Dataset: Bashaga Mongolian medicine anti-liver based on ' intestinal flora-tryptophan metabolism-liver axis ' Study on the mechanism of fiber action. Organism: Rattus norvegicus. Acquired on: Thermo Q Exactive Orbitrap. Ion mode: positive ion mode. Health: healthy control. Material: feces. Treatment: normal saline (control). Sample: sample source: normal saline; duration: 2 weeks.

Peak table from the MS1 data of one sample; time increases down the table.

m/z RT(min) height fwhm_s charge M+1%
100.014 12.61 1.6e5 28 - -
147.931 12.61 1.4e5 32 - -
316.183 12.61 1.3e5 15 - -
461.363 12.61 1.3e5 17 - -
381.352 12.64 1.1e6 13 1 40
284.911 12.64 1.1e6 19 - -
130.155 12.64 1.0e6 52 - -
568.427 12.64 9.0e5 9 - -
286.907 12.64 4.7e5 19 - -
374.225 12.64 2.6e5 21 - -
374.727 12.64 2.1e5 17 - -
538.539 12.64 2.1e5 15 - -
693.330 12.64 2.0e5 15 - -
615.790 12.64 1.9e5 30 - -
146.154 12.64 1.7e5 13 - -
795.840 12.64 1.7e5 11 - -
219.174 12.64 8.7e4 21 - -
203.022 12.64 8.4e4 11 - -
663.454 12.68 9.4e5 26 - -
685.435 12.68 5.2e5 28 - -
360.857 12.68 4.4e5 28 - -
530.813 12.68 2.6e5 32 - -
857.599 12.68 2.5e5 13 - -
782.819 12.68 1.9e5 17 - -
563.341 12.68 1.8e5 15 - -
376.260 12.68 1.6e5 17 - -
371.316 12.71 1.6e6 9 - -
415.357 12.71 1.3e6 15 1 33
101.071 12.71 3.6e5 30 - -
437.339 12.75 1.5e6 9 1 34
397.347 12.75 8.8e5 11 1 24
445.835 12.75 3.4e5 26 - -
139.915 12.75 2.2e5 15 - -
410.312 12.75 1.9e5 47 - -
840.610 12.75 1.8e5 15 - -
463.343 12.75 1.8e5 13 - -
862.683 12.79 6.3e5 17 - -
664.456 12.79 5.0e5 17 - -
686.438 12.79 3.1e5 15 - -
411.362 12.79 2.3e5 11 - -
584.263 12.82 1.6e6 6 - -
585.270 12.82 1.4e6 6 - -
407.367 12.82 3.8e5 11 - -
132.102 12.82 9.5e4 9 - -
568.427 12.89 1.7e6 11 1 37
103.956 12.93 3.2e5 11 - -
417.210 12.93 3.1e5 15 - -
